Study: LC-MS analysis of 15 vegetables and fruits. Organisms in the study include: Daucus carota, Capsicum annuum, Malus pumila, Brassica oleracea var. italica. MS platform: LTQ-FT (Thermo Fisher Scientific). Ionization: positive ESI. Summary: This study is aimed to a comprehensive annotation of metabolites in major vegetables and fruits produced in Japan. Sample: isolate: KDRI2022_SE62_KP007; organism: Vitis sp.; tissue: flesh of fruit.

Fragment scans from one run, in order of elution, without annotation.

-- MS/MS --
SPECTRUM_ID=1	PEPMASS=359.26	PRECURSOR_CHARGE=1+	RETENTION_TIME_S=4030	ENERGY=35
    251.21 Th, 4
    265.20 Th, 4
    269.09 Th, 3
    271.21 Th, 9
    293.93 Th, 3
    312.78 Th, 4
    317.95 Th, 4
    323.32 Th, 13
    341.22 Th, 100
    342.31 Th, 3

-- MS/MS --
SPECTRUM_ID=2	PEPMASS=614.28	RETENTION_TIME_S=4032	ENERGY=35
    175.32 Th, 18
    183.08 Th, 38
    210.10 Th, 44
    233.14 Th, 20
    267.22 Th, 26
    269.07 Th, 23
    309.24 Th, 20
    311.32 Th, 14
    352.07 Th, 78
    353.50 Th, 31
    366.18 Th, 12
    383.31 Th, 69
    396.47 Th, 16
    402.18 Th, 27
    424.39 Th, 51
    425.39 Th, 16
    439.12 Th, 53
    461.19 Th, 21
    467.56 Th, 50
    469.21 Th, 25
    484.35 Th, 23
    497.24 Th, 55
    499.60 Th, 52
    500.26 Th, 13
    528.69 Th, 18
    529.46 Th, 44
    531.09 Th, 67
    540.21 Th, 84
    553.44 Th, 14
    556.05 Th, 48
    583.50 Th, 25
    587.18 Th, 46
    591.94 Th, 59
    595.72 Th, 100
    596.40 Th, 84
    597.46 Th, 44

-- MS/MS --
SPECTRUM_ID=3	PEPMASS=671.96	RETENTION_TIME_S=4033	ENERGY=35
    238.25 Th, 13
    259.09 Th, 56
    334.24 Th, 34
    349.58 Th, 17
    350.22 Th, 60
    370.28 Th, 16
    371.31 Th, 51
    381.25 Th, 23
    382.29 Th, 41
    383.42 Th, 26
    385.12 Th, 18
    415.11 Th, 17
    443.16 Th, 27
    445.49 Th, 13
    453.82 Th, 30
    483.42 Th, 27
    492.10 Th, 35
    507.47 Th, 27
    522.29 Th, 23
    539.70 Th, 31
    542.38 Th, 38
    555.29 Th, 37
    563.31 Th, 15
    567.27 Th, 62
    573.33 Th, 22
    585.02 Th, 100
    617.61 Th, 26
    623.34 Th, 30
    626.32 Th, 42
    634.05 Th, 18
    635.06 Th, 27
    635.77 Th, 18
    651.47 Th, 66
    653.36 Th, 73
    654.08 Th, 76
    655.48 Th, 49

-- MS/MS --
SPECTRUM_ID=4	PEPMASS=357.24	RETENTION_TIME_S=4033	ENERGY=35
    209.17 Th, 3
    263.35 Th, 4
    315.87 Th, 4
    321.35 Th, 11
    339.21 Th, 100

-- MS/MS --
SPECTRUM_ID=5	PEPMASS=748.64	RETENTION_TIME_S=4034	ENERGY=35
    227.00 Th, 56
    245.25 Th, 7
    308.82 Th, 18
    350.47 Th, 36
    413.98 Th, 26
    491.16 Th, 16
    498.02 Th, 27
    529.21 Th, 17
    534.84 Th, 5
    558.48 Th, 22
    561.52 Th, 18
    602.46 Th, 41
    618.10 Th, 43
    644.14 Th, 16
    656.27 Th, 9
    660.59 Th, 12
    662.54 Th, 10
    670.82 Th, 39
    677.21 Th, 8
    695.17 Th, 60
    696.96 Th, 25
    729.57 Th, 6
    730.21 Th, 22
    731.09 Th, 23
    739.66 Th, 100

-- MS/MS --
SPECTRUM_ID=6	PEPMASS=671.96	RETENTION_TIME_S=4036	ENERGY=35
    225.16 Th, 11
    262.95 Th, 18
    265.20 Th, 24
    281.06 Th, 18
    306.99 Th, 13
    319.66 Th, 14
    354.26 Th, 22
    364.13 Th, 35
    382.31 Th, 12
    383.25 Th, 15
    421.00 Th, 26
    421.70 Th, 24
    425.00 Th, 39
    432.30 Th, 45
    439.18 Th, 48
    449.39 Th, 23
    457.20 Th, 12
    484.47 Th, 22
    501.56 Th, 11
    516.00 Th, 13
    525.63 Th, 17
    539.38 Th, 25
    569.00 Th, 15
    582.14 Th, 17
    583.64 Th, 14
    593.60 Th, 21
    597.57 Th, 26
    610.19 Th, 11
    611.39 Th, 46
    626.54 Th, 28
    634.55 Th, 92
    635.61 Th, 56
    636.32 Th, 38
    653.45 Th, 100
    654.20 Th, 20
    655.49 Th, 23

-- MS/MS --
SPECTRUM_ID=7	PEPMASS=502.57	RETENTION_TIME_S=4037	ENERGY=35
    190.33 Th, 14
    203.93 Th, 18
    205.18 Th, 14
    208.03 Th, 19
    208.99 Th, 11
    235.05 Th, 18
    275.96 Th, 17
    297.37 Th, 16
    305.05 Th, 13
    331.32 Th, 29
    340.30 Th, 12
    351.91 Th, 25
    353.54 Th, 14
    354.18 Th, 15
    357.53 Th, 22
    365.31 Th, 28
    368.17 Th, 41
    375.32 Th, 25
    380.32 Th, 11
    387.40 Th, 11
    398.48 Th, 17
    408.58 Th, 28
    412.17 Th, 49
    415.23 Th, 19
    421.06 Th, 14
    425.28 Th, 13
    439.23 Th, 22
    443.52 Th, 44
    459.13 Th, 45
    466.17 Th, 62
    467.18 Th, 18
    484.36 Th, 100
    485.30 Th, 87
    493.42 Th, 87
    502.18 Th, 20
    502.90 Th, 22

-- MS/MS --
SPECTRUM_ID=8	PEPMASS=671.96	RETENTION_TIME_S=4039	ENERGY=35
    208.98 Th, 31
    241.03 Th, 19
    273.36 Th, 45
    299.29 Th, 65
    317.39 Th, 24
    325.17 Th, 24
    340.77 Th, 50
    371.04 Th, 31
    379.19 Th, 31
    382.60 Th, 21
    391.12 Th, 32
    401.28 Th, 62
    405.03 Th, 48
    419.67 Th, 34
    441.24 Th, 30
    446.00 Th, 35
    449.17 Th, 26
    472.41 Th, 29
    473.24 Th, 22
    501.18 Th, 26
    510.05 Th, 37
    515.64 Th, 32
    535.21 Th, 33
    540.44 Th, 31
    573.33 Th, 42
    579.43 Th, 37
    593.35 Th, 20
    594.34 Th, 46
    597.17 Th, 40
    598.44 Th, 20
    599.38 Th, 57
    600.52 Th, 46
    643.26 Th, 33
    653.22 Th, 88
    654.06 Th, 100
    663.43 Th, 33

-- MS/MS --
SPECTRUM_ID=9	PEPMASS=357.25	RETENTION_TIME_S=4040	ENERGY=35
    321.27 Th, 11
    339.28 Th, 100

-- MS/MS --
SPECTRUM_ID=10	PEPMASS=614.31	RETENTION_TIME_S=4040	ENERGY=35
    200.97 Th, 18
    255.35 Th, 32
    282.50 Th, 20
    341.38 Th, 31
    342.57 Th, 39
    355.27 Th, 13
    370.14 Th, 25
    371.26 Th, 12
    373.03 Th, 13
    381.86 Th, 13
    410.37 Th, 20
    411.04 Th, 11
    419.57 Th, 12
    422.32 Th, 14
    425.95 Th, 15
    431.17 Th, 20
    439.17 Th, 17
    440.19 Th, 46
    468.16 Th, 20
    469.35 Th, 11
    495.61 Th, 65
    520.62 Th, 16
    524.24 Th, 24
    526.88 Th, 12
    532.64 Th, 11
    547.33 Th, 25
    554.11 Th, 30
    564.54 Th, 53
    568.35 Th, 38
    571.82 Th, 35
    576.19 Th, 12
    584.04 Th, 26
    595.88 Th, 100
    596.63 Th, 58
    597.42 Th, 24
    614.11 Th, 11

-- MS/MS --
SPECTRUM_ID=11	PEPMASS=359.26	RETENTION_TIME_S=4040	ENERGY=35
    136.98 Th, 3
    251.22 Th, 6
    265.17 Th, 4
    269.08 Th, 5
    271.12 Th, 4
    284.96 Th, 4
    313.11 Th, 7
    315.26 Th, 6
    316.48 Th, 3
    317.21 Th, 5
    323.37 Th, 22
    341.26 Th, 100
    350.84 Th, 4

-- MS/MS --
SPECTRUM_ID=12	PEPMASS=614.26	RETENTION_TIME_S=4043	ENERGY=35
    179.01 Th, 22
    202.99 Th, 16
    221.18 Th, 11
    227.31 Th, 25
    251.03 Th, 12
    310.21 Th, 12
    333.14 Th, 10
    349.07 Th, 19
    366.35 Th, 10
    380.18 Th, 31
    394.28 Th, 10
    411.29 Th, 12
    415.48 Th, 14
    434.27 Th, 22
    438.37 Th, 18
    442.42 Th, 15
    454.58 Th, 16
    457.17 Th, 18
    467.54 Th, 23
    468.64 Th, 15
    469.51 Th, 13
    481.60 Th, 18
    483.10 Th, 14
    528.22 Th, 15
    534.45 Th, 100
    539.72 Th, 25
    553.27 Th, 17
    567.48 Th, 28
    568.23 Th, 18
    576.87 Th, 10
    579.60 Th, 14
    581.64 Th, 37
    595.26 Th, 18
    596.30 Th, 53
    597.34 Th, 19
    604.87 Th, 12
